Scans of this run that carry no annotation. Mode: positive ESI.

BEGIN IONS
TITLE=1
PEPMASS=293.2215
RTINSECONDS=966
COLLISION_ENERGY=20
147.112 100
130.086 42
84.081 23
148.115 8
116.071 4
70.065 3
131.088 3
259.129 3
END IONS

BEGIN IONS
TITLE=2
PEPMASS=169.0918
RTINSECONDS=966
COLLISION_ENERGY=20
124.087 100
END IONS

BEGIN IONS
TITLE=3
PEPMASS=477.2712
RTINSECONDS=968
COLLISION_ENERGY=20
331.163 100
147.113 93
END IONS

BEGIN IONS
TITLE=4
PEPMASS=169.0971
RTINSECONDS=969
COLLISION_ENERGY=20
124.085 100
END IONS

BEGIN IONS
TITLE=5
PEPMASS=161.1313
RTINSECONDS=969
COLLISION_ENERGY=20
84.081 100
130.086 50
102.055 29
END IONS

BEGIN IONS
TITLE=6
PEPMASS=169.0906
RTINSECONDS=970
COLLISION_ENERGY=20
124.087 100
END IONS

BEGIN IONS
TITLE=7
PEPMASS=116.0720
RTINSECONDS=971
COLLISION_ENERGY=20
70.065 100
END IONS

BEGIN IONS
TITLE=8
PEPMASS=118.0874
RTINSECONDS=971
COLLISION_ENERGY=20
118.086 100
END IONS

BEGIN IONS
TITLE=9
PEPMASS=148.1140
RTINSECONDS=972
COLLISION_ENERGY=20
84.081 100
130.086 19
85.084 6
67.054 4
END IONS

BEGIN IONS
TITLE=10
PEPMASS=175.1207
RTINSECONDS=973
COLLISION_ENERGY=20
70.065 100
END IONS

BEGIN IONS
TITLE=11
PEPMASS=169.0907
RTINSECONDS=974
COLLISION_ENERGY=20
124.087 100
END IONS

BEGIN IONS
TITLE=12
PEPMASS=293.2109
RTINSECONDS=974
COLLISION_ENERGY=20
147.112 100
130.086 42
84.081 24
148.116 8
131.090 2
END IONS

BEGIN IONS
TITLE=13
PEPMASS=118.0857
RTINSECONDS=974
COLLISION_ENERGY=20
118.087 100
END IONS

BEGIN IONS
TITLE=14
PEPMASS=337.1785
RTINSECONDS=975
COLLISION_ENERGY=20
337.171 100
END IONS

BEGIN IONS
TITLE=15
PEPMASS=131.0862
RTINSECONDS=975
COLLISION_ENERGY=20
84.081 100
70.065 10
85.084 8
67.054 3
END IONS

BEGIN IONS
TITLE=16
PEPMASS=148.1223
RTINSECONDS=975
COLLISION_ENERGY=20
84.081 100
130.086 17
85.084 6
67.054 3
END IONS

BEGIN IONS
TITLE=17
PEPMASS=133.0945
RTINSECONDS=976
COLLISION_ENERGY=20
70.065 100
85.084 15
END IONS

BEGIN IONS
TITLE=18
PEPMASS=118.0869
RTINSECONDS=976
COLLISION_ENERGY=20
118.086 100
END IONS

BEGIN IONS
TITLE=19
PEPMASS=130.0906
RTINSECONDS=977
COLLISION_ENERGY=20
84.081 100
70.065 12
85.084 5
END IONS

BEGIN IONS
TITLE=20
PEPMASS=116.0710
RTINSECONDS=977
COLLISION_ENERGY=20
70.065 100
END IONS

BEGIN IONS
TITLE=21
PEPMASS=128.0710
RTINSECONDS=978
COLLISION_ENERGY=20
84.081 100
85.083 4
END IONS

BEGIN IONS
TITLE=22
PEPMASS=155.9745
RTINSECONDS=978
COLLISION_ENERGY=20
110.071 100
83.061 31
END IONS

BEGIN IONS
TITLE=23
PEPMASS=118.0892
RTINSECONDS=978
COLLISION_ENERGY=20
118.086 100
70.064 21
END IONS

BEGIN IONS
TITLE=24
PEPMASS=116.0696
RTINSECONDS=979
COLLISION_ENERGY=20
70.065 100
END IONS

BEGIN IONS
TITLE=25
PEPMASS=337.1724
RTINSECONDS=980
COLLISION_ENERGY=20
337.172 100
70.065 28
END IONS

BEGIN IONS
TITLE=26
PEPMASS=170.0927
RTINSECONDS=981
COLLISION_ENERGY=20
124.086 100
END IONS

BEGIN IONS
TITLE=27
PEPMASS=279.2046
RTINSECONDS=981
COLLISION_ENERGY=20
133.097 100
116.070 66
70.065 33
147.111 31
98.975 25
115.087 18
130.086 17
84.080 13
END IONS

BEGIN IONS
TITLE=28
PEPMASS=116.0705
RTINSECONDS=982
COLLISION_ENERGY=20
70.065 100
END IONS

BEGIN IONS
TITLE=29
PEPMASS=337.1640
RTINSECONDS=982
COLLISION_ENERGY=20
337.171 100
END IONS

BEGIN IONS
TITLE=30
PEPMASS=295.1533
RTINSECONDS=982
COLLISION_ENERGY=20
147.112 100
130.085 41
84.081 18
116.070 16
295.152 12
70.066 11
259.127 10
END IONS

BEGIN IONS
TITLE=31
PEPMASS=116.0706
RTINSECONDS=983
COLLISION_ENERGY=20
70.065 100
END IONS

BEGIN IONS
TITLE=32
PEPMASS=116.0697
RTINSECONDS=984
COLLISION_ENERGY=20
70.065 100
116.070 11
END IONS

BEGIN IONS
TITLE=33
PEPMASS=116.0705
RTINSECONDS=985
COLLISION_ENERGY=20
70.065 100
END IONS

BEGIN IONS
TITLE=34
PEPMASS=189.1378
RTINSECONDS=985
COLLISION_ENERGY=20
84.081 100
144.112 62
189.134 58
END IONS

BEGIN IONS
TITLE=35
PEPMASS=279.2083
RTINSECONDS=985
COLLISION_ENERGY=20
133.097 100
116.071 56
147.112 44
98.975 24
130.085 18
115.087 14
116.986 11
70.065 8
END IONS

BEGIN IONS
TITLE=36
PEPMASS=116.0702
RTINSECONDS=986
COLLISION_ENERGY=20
70.065 100
116.071 9
END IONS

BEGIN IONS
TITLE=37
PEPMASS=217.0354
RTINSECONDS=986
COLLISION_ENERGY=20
98.974 100
116.985 50
END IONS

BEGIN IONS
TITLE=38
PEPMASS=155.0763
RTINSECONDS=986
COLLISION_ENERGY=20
110.070 100
END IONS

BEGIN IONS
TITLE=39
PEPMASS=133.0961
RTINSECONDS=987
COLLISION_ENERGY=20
70.065 100
116.070 18
71.069 5
END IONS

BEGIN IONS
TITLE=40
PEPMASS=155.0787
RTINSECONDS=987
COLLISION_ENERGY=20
110.070 100
END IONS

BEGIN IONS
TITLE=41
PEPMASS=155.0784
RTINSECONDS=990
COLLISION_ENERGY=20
110.071 100
END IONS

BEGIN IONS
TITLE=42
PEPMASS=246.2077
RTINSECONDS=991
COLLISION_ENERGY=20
246.206 100
88.075 35
116.070 32
70.066 29
114.066 29
133.096 28
END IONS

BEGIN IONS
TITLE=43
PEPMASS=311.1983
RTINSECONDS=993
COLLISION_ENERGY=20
311.199 100
END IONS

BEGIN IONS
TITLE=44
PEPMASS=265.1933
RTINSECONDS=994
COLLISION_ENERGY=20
133.097 100
116.070 62
70.065 21
115.086 15
134.100 6
117.073 4
END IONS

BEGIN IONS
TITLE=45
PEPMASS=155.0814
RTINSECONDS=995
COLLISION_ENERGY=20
110.071 100
END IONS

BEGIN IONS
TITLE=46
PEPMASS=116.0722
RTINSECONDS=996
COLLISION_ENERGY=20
70.065 100
116.071 7
71.068 5
END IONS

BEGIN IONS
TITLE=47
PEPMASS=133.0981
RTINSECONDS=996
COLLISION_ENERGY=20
70.065 100
116.071 17
71.068 5
END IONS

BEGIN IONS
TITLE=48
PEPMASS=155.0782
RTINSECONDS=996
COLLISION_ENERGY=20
110.071 100
END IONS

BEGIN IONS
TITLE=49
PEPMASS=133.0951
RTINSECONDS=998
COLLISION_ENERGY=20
70.065 100
116.070 19
71.068 5
END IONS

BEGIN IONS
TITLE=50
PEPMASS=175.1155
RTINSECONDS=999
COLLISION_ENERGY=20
70.065 100
118.085 82
END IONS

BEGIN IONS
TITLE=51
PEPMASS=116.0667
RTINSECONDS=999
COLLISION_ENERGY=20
70.065 100
116.070 8
71.068 4
END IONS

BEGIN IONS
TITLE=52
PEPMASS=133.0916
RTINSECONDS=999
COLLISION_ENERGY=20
70.065 100
116.071 18
71.069 4
END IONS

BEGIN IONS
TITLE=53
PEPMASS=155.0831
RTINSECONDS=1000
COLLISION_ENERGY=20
110.071 100
END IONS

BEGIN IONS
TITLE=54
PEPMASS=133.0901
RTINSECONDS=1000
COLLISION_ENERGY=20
70.065 100
116.070 18
71.068 5
115.087 2
END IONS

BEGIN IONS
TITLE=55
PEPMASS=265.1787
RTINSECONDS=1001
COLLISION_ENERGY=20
133.097 100
116.070 53
70.065 18
115.086 14
134.100 6
117.074 3
END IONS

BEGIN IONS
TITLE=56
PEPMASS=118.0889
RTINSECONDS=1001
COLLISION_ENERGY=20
70.065 100
118.086 33
116.071 13
71.068 11
END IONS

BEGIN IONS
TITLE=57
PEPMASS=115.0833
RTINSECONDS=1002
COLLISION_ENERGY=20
70.065 100
71.069 5
END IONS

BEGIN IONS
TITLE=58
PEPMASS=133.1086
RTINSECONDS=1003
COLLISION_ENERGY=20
70.065 100
116.071 17
71.069 5
END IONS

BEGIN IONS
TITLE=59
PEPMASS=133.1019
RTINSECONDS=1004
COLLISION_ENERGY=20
70.065 100
116.071 19
71.068 4
END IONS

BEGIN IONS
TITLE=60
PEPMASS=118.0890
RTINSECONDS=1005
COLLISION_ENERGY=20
70.065 100
118.086 68
116.070 22
71.068 18
END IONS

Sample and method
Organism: Homo sapiens
Mass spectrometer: Bruker Impact II QqTOF
Method: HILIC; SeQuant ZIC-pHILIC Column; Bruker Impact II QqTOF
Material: serum
Clinical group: decompensated NAFLD-related cirrhosis
This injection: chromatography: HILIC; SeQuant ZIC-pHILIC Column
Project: Cirrhosis-related metabolomics study
Repository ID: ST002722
